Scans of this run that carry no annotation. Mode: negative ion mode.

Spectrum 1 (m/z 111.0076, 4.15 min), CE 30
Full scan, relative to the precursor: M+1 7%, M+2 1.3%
(55.018,28), (83.013,100), (111.008,18)

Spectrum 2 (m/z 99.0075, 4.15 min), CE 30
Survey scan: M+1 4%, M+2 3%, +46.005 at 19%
(53.002,3), (71.013,100), (99.007,11)

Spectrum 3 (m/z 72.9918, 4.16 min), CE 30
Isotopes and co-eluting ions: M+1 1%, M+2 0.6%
(72.992,100), (73.028,13)

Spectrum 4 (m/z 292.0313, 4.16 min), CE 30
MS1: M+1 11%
(72.992,100), (100.003,66)

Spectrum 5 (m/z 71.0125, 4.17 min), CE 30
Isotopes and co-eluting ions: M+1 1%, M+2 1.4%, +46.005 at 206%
(53.002,11), (68.997,3), (71.013,100)

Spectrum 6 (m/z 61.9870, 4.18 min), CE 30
(61.987,100)

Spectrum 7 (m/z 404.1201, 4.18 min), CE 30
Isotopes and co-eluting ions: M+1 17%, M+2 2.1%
(61.987,100)

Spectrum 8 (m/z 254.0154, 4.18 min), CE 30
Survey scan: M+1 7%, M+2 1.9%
(61.987,100)

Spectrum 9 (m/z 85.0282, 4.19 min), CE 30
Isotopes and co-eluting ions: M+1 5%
(55.018,100), (57.033,58), (85.028,44)

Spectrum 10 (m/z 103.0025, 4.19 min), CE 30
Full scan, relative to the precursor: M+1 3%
(59.013,100), (103.003,5)

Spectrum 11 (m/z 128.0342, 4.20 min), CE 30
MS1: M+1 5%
(125.062,1), (128.034,100)

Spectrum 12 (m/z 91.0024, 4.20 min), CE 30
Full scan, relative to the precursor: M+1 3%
(60.857,100), (69.806,88), (77.263,87)

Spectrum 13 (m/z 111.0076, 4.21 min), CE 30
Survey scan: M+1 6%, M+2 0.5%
(55.018,30), (83.013,100), (111.008,19)

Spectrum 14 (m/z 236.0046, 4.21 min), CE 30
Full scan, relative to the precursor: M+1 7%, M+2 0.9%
(61.987,100), (142.998,11)

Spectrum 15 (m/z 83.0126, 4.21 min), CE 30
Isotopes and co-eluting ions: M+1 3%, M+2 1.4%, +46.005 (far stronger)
(55.018,71), (71.013,4), (83.013,100)

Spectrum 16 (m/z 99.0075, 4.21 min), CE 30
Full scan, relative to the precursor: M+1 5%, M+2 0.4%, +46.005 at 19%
(53.002,4), (71.013,100), (99.007,13)

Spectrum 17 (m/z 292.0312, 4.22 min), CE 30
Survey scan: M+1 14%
(72.992,100), (100.003,71)

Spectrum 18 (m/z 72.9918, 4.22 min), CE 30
(57.120,2), (70.899,2), (72.992,100)

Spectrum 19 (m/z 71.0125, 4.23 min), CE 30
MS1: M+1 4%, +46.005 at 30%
(53.002,12), (68.997,4), (71.013,100)

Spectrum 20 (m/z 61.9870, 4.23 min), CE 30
(61.987,100)

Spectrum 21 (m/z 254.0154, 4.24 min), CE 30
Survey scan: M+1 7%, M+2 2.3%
(61.987,100)

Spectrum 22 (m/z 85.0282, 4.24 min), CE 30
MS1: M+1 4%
(51.971,9), (55.018,100), (57.033,73), (80.958,9), (85.028,40)

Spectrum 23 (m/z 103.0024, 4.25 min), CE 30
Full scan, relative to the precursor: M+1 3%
(59.013,100), (103.003,4)

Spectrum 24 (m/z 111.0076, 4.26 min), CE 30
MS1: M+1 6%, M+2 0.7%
(55.018,31), (83.013,100), (111.008,19)

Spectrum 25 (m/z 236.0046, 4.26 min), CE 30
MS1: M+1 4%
(61.987,100), (142.998,11)

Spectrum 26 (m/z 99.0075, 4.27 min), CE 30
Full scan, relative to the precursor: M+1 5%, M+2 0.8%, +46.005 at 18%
(53.002,5), (71.013,100), (99.008,9)

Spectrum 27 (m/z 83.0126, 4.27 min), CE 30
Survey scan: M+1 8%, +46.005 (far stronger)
(55.018,87), (71.013,8), (83.013,100)

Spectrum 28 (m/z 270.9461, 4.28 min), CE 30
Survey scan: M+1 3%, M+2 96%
(78.918,100)

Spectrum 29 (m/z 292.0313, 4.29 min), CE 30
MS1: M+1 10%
(72.992,100), (100.003,68)

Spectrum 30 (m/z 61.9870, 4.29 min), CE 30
(61.987,100)

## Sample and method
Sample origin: Arabidopsis thaliana
Instrument: Thermo Q Exactive HF hybrid Orbitrap
Preparation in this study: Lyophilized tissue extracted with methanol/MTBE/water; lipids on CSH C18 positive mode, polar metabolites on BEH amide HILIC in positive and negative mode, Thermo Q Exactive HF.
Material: plant tissue
Method: HILIC amide, negative mode
Project: Arabidopsis Nit1 knockout metabolomics
